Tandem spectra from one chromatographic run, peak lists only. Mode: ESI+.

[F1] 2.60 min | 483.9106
strong (>30%): 155.0800 127.0856 380.2244 244.1270 283.1745 70.0646
medium (5-30%): 129.1008 195.1109 126.0538 252.1303

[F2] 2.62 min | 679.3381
strong (>30%): 245.1111 679.3376 155.0803 127.0855 384.1478
medium (5-30%): 309.1167 327.1267 70.0644 487.7668 283.1740

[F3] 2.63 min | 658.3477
strong (>30%): 504.2756 310.1731 407.2241 155.0801 349.1839 213.1215 252.1321 505.2794 658.3472
medium (5-30%): 195.1108

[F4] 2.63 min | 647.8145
strong (>30%): 127.0855 110.0700 155.0802 70.0645 226.1159
medium (5-30%): 605.2723 126.0541 244.1270 577.2756 235.1153

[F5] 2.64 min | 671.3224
strong (>30%): 244.1272
medium (5-30%): 155.0802 147.0751 127.0856 245.1248 354.1734 252.1321 226.1173 384.1474 669.8144

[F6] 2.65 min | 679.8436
strong (>30%): 155.0804 127.0855 245.1120 244.1274
medium (5-30%): 679.8396 70.0645 126.0539 226.1172 195.1113 384.1475

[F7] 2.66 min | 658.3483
strong (>30%): 504.2762 310.1737 407.2253 155.0803 349.1841 213.1216 252.1322 658.3477 505.2787
medium (5-30%): 195.1117

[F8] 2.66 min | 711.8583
strong (>30%): 266.1114 487.2598 283.1381 155.0806 226.1176 390.2096 110.0702 126.0538 70.0643 622.0203

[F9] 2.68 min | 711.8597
strong (>30%): 622.0222 266.1113 155.0805 126.0542 127.0862 283.1373 110.0704 487.2599 70.0647 508.2818

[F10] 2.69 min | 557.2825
strong (>30%): 266.1118 244.1278 155.0802 70.0644 226.1178 407.2261 508.2828 310.1745 127.0855
medium (5-30%): 183.0746

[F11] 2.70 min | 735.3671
strong (>30%): 127.0857 155.0811 735.3656 110.0706 466.2746
medium (5-30%): 605.2744 727.3717 70.0648 213.1220 226.1174

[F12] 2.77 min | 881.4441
strong (>30%): 881.4420 696.3633
medium (5-30%): 863.4321 697.3667 476.2495 266.1135 864.4254 363.1651 448.2541 533.2697

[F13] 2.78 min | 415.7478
strong (>30%): 327.2148 214.1307 299.2196
medium (5-30%): 328.2170 197.1037 213.1238 70.0649 261.1636 215.1364 247.1666

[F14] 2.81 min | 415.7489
strong (>30%): 327.2146 214.1304 299.2217
medium (5-30%): 197.1039 213.1270 70.0651 328.2178 247.1665 261.1631 215.1313

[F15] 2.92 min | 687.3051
strong (>30%): 136.0776 249.1633 277.1582
medium (5-30%): 279.1011 411.1556 248.0912 133.0627 251.1062 250.1663 687.3048

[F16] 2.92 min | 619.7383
strong (>30%): 407.2330 310.1801 213.1266 504.2862 540.0125
medium (5-30%): 86.0977 195.1155 408.2378 226.0853 311.1797

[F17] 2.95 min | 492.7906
strong (>30%): 136.0777 202.0860 233.1351 338.2036 213.1265
medium (5-30%): 157.0634 324.2072 185.0585 465.2640 320.1287

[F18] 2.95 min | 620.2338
strong (>30%): 407.2335 540.0129 310.1803 213.1269 504.2856 86.0977
medium (5-30%): 408.2380 195.1156 558.0215 477.9957

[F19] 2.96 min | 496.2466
strong (>30%): 136.0774 202.0850
medium (5-30%): 295.1694 233.1353 320.1269 185.0570 157.0636 70.0664 155.0843 338.7045

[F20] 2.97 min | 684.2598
strong (>30%): 259.0953 148.0621 311.1741 86.0982 339.1702 294.1478 226.0850 582.2585 391.1679 127.0882

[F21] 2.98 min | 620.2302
strong (>30%): 407.2329 540.0113 310.1795 213.1267 504.2880
medium (5-30%): 408.2378 477.9913 558.0222 195.1154 617.3697

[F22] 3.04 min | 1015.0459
strong (>30%): 1015.0444 155.0836
medium (5-30%): 548.3243 791.4487 244.1319 127.0880 252.1377 937.5056 938.0071 451.2693

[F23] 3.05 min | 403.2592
strong (>30%): 173.1305 86.0977
medium (5-30%): 136.0772 201.1258 203.1416 174.1336 250.1220
weak (<5%): 128.1085 146.0623 87.1009

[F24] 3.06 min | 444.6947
strong (>30%): 136.0773 202.0844
medium (5-30%): 157.0631 185.0577 133.0626 365.1495 174.0898 137.0799 115.0515 86.0983

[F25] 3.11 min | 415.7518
strong (>30%): 327.2175 214.1319
medium (5-30%): 299.2226 197.1054 328.2198 213.1261 70.0658 247.1678 261.1664
weak (<5%): 311.1860

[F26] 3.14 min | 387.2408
strong (>30%): 270.1955
medium (5-30%): 242.2007 184.1285 271.1984 157.1102 70.0655 213.1250 170.1315
weak (<5%): 243.2037 112.0890

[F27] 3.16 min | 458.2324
strong (>30%): 136.0772
medium (5-30%): 249.1624 137.0802 86.0977
weak (<5%): 182.0840 250.1642 119.0502 91.0546 295.1666 165.0574

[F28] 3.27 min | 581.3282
strong (>30%): 279.1367 261.1658 309.6924 327.2173
medium (5-30%): 70.0657 214.1317 310.1931 280.1398 247.1689 358.2192

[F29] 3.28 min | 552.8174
strong (>30%): 279.1368 184.1282 270.1944
medium (5-30%): 281.1824 280.1397 70.0654 242.1992 233.1553 170.1300 195.1148

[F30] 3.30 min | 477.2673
strong (>30%): 474.2495 446.2542 229.1571 475.2526
medium (5-30%): 70.0659 447.2577 429.2290 155.0834 214.1319 212.1412

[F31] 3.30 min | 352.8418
strong (>30%): 110.0725 120.0821
medium (5-30%): 225.1008 70.0656 197.1067 112.0879 277.1444 152.0829 179.0957 83.0616

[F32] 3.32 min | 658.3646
strong (>30%): 279.1364 386.7296 338.2033
medium (5-30%): 387.2312 435.2562 280.1398 338.7044 368.2072 324.2058 544.2798

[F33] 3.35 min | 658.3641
strong (>30%): 279.1360 386.7292 338.2026
medium (5-30%): 387.2306 435.2559 280.1391 368.2071 338.7043 324.2053 544.2787

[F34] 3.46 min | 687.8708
strong (>30%): 687.8701
medium (5-30%): 480.2852 229.1566 631.3285 383.2321 618.3148 268.1422 434.2362 481.2888
weak (<5%): 496.7590

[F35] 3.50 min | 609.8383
strong (>30%): 213.1251
medium (5-30%): 214.1293 116.0727 70.0658 136.0756
weak (<5%): 120.0842 446.2484 468.2619 429.2321 474.2427

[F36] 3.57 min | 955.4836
strong (>30%): 244.1314
medium (5-30%): 389.1847 355.1669 226.1213 245.1346 147.0774 632.3082 614.2953 857.4189 354.1776

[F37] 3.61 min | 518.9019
strong (>30%): 136.0774 110.0726 165.0562
medium (5-30%): 182.0839 397.6933 225.1013 446.2195 383.6957 119.0526 120.0826

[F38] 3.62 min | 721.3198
strong (>30%): 120.0822 230.0801 548.2365 661.3192 433.2086 304.1655 175.1212 349.1538
medium (5-30%): 235.1105 158.0943

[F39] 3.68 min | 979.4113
strong (>30%): 203.1414 500.3112 86.0974 582.2548 280.1680 167.0841 298.1791 254.1165 453.2139 185.0940

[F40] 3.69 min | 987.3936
strong (>30%): 938.4046 941.4153 938.9055 941.9137 987.3935 939.4091 942.4156
medium (5-30%): 939.9087 86.0971 500.3134

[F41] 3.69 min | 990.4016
strong (>30%): 938.9053 941.4106 938.4059 941.9174 990.4023 987.8930 987.3928 939.4074 942.4158 988.3978

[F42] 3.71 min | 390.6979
strong (>30%): 324.1785 228.1326 210.1234 219.1277 276.1712 235.1389 187.1098 110.0723 281.1420 333.1831

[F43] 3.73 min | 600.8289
strong (>30%): 116.0720 226.1214 472.2592 569.3129 297.1954 438.2392 333.6879 155.0835 212.1058 285.1612

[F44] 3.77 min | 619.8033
strong (>30%): 136.0772 619.8019
medium (5-30%): 540.0115 571.2767 133.0625 110.0727 571.7792 225.0999 548.7703 248.0904

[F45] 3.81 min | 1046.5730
strong (>30%): 729.3973 1046.5729 535.2914 730.4002 632.3444
medium (5-30%): 438.2390 536.2936 633.3469 876.4664 609.3439

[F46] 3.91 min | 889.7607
strong (>30%): 244.1307 389.1845
medium (5-30%): 226.1201 147.0780 355.1622 136.0784 614.2939 245.1351 227.1039 857.4126

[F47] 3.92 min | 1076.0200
strong (>30%): 341.1838 226.1202
medium (5-30%): 504.2459 342.1864 355.1635 886.3750 389.1818 728.3627 1068.5381 198.1269

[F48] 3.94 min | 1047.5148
strong (>30%): 244.1310
medium (5-30%): 389.1852 147.0777 245.1347 355.1643 226.1205 279.1357 614.2946 857.4200 632.3062

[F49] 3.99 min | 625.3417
strong (>30%): 622.0295
medium (5-30%): 623.0329 540.0081 120.0816 477.9895 338.2018
weak (<5%): 386.7258 475.9948 195.1144 558.0167

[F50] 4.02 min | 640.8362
strong (>30%): 263.1398 333.0632
medium (5-30%): 323.1726 533.3080 264.1432 585.3054 70.0656 136.0759 212.1399 505.3131

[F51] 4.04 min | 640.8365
strong (>30%): 263.1394
medium (5-30%): 533.3080 323.1725 264.1424 70.0651 505.3130 212.1397 585.3022 136.0760 226.1199

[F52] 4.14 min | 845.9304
strong (>30%): 464.2379 473.2376 376.1852 830.4166 464.7389 570.2897 831.4186 279.1335 667.3441
medium (5-30%): 474.2413

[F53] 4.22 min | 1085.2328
strong (>30%): 279.1339 1080.0682 596.8123 1080.5754 1079.5707
medium (5-30%): 983.0258 982.5172 597.3089 548.2811 835.4332

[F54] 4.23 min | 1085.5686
strong (>30%): 279.1340 1080.0790 1079.5737 1080.5765 596.8094
medium (5-30%): 835.4277 597.3109 982.5199 983.0181 885.4672

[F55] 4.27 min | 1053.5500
strong (>30%): 279.1348 1006.5432 727.7129 727.3792 1016.0320 1015.5334 728.0466 323.1707 1007.5483
medium (5-30%): 1016.5359

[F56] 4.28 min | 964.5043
strong (>30%): 376.1865 473.2389 667.3428 861.4470 570.2899 474.2429
medium (5-30%): 323.1718 279.1347 862.4497 668.3473

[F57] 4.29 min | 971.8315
strong (>30%): 376.1861 473.2390 323.1706 570.2899 474.2435 954.4778 667.3433 861.4453 503.7768 953.9749

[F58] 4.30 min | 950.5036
strong (>30%): 729.3913 535.2869 438.2352 458.2378 632.3384 430.2435 614.3315 116.0708 557.3051 940.5171

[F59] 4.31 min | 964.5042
strong (>30%): 376.1867 473.2388 667.3431 570.2910 861.4457 474.2424 279.1342 323.1715
medium (5-30%): 862.4495 668.3452

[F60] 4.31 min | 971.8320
strong (>30%): 376.1866 473.2377 323.1716 570.2902 474.2437 279.1336 667.3434 503.7747 954.4749 861.4475

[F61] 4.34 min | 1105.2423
strong (>30%): 473.2380 570.2898 376.1865 667.3454 861.4463
medium (5-30%): 279.1338 862.4507 818.0977 571.2950 377.1913

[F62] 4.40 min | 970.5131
strong (>30%): 279.1346 696.3734
medium (5-30%): 941.0145 195.1134 302.1494 940.5104 126.0540 280.1389 662.3661 662.8655

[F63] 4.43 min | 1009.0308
strong (>30%): 279.1351
medium (5-30%): 941.0137 850.4385 940.5139 983.0251 302.1508 851.4453 662.8629 280.1364 843.9575

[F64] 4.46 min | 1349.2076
strong (>30%): 1121.9196 1016.0350 1015.5315 1122.2509 1121.5873 729.3905 1121.2510 1016.5341 535.2881 1006.5440

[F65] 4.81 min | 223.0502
strong (>30%): 149.0247
medium (5-30%): 121.0269 131.0024 193.0601 150.0264

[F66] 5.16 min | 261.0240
strong (>30%): 131.0022 149.0131
medium (5-30%): 167.0229 112.9919 223.0535
weak (<5%): 98.9751 166.9802 86.9740 168.9747 100.9898

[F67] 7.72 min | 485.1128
strong (>30%): 485.1120
medium (5-30%): 140.0708 483.2425

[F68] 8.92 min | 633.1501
strong (>30%): 633.1500
medium (5-30%): 357.0699
weak (<5%): 355.0692 223.0646 356.0695 224.0638 494.4579 285.0120 225.0603 358.0674

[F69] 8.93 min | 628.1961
strong (>30%): 355.0711 285.0094 223.0660 356.0724
medium (5-30%): 299.0653 359.0274 225.0448 371.1028 281.0533 357.0656

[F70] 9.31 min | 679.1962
strong (>30%): 142.9388 538.5188 536.5046
medium (5-30%): 539.5239 264.8469 537.5046 326.3083 677.4786 511.2851 520.5098

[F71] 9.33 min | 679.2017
strong (>30%): 538.5189 142.9389 536.5046 539.5251
medium (5-30%): 537.5059 677.4517 312.2900 326.3016 511.2897 540.5212

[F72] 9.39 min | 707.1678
strong (>30%): 707.1683
medium (5-30%): 184.0739
weak (<5%): 357.0683 356.0704 355.0685 223.0654 225.0626 300.0673 299.0653 343.0163

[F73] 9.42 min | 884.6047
strong (>30%): 884.6065
weak (<5%): 184.0744 283.0195

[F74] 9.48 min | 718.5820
strong (>30%): 184.0742
medium (5-30%): 282.2808 185.0770 339.2915 718.5760 280.2682 310.3093
weak (<5%): 283.2838 337.2764 308.2971

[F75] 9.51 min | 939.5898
strong (>30%): 939.5978 937.5843
medium (5-30%): 184.0714 283.0230
weak (<5%): 305.9832 282.2804 280.2621 605.5494

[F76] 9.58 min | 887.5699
strong (>30%): 887.5692
weak (<5%): 283.0192 184.0763 884.6064 885.5590 605.5404 885.6163 305.9816 284.0241 102.9345

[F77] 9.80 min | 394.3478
strong (>30%): 394.3484
medium (5-30%): 134.0961 184.0713
weak (<5%): 184.8904 323.2605 135.0995 110.1258

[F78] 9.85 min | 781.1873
strong (>30%): 781.1855 184.0743
medium (5-30%): 356.0681
weak (<5%): 185.0756 355.0701 357.0673 299.0656 301.0615 361.0276 146.9834

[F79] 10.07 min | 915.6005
strong (>30%): 915.6021
weak (<5%): 915.1849

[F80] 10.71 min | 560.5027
strong (>30%): 560.5023
weak (<5%): 557.4475 557.4902 80.9479 107.9650 184.8903 282.2794

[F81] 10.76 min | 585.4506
strong (>30%): 585.4493
medium (5-30%): 80.9486
weak (<5%): 530.3995 529.3840 138.9057 216.9256 509.2692

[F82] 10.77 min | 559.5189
strong (>30%): 559.5185
medium (5-30%): 80.9467 262.2516 557.4967 209.1179 193.0840 107.9656 206.8954
weak (<5%): 197.0802 277.0635

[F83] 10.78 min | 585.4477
strong (>30%): 585.4472
medium (5-30%): 421.2383 558.0116 80.9491 158.9647 299.1321

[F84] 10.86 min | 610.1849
strong (>30%): 355.0715 356.0707 299.0642
medium (5-30%): 149.0456 285.0124 357.0708 221.0848 281.0516 239.0967 418.9943

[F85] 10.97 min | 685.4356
strong (>30%): 685.4356

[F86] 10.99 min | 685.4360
strong (>30%): 685.4357

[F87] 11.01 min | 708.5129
strong (>30%): 607.3903 495.2672 551.3285 663.4543 608.3956 552.3329 664.4589
medium (5-30%): 496.2743 439.2004 665.4594

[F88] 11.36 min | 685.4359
strong (>30%): 685.4357
medium (5-30%): 429.0897 359.0290 341.0169 355.0708 225.0450 356.0765 360.0318 221.0851 285.0115

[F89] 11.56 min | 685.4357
strong (>30%): 685.4371
medium (5-30%): 683.6332 683.6052
weak (<5%): 158.9633

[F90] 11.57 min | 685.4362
strong (>30%): 685.4357
medium (5-30%): 683.6287 216.9218 683.4407 158.9651 279.1259 315.1929 618.5166

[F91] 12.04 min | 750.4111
strong (>30%): 709.3810 711.3799 710.3851
medium (5-30%): 712.3818
weak (<5%): 693.3511 713.3906

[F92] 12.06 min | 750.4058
strong (>30%): 709.3810 711.3796 710.3841
medium (5-30%): 712.3840
weak (<5%): 713.3889 693.3498 216.9231

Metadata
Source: Homo sapiens
Mass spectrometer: maXis
This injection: extract: methanol; time: time point 6; material: saliva; method: Vials
Title: SEED - Saliva Metabolomics
Accession: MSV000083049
